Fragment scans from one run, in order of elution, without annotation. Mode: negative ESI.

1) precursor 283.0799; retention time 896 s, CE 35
INTENSE [above 20% of base peak]: 283.0789 268.0557 59.0135. MODERATE [5-20%]: 115.1449 114.0996 83.8960 193.8494.

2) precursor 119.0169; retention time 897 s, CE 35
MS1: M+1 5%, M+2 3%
INTENSE [above 20% of base peak]: 59.0134.

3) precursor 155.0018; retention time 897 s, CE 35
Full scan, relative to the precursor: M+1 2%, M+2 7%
INTENSE [above 20% of base peak]: 59.0134.

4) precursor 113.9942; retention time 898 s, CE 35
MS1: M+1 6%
INTENSE [above 20% of base peak]: 42.0091 68.9954 69.9987. FAINT [below 5%]: 41.0029.

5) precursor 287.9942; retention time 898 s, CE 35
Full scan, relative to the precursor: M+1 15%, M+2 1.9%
INTENSE [above 20% of base peak]: 59.0134. FAINT [below 5%]: 143.9513 203.9722.

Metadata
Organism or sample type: Homo sapiens
Instrument: Thermo Orbitrap Fusion Lumos Tribrid
Study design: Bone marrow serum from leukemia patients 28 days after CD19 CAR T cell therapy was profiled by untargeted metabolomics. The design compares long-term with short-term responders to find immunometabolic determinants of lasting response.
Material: bone marrow serum
Time: day 28 after CAR T infusion
Clinical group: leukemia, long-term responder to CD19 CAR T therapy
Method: HILIC negative
Treatment: CD19 CAR T cell therapy
Study: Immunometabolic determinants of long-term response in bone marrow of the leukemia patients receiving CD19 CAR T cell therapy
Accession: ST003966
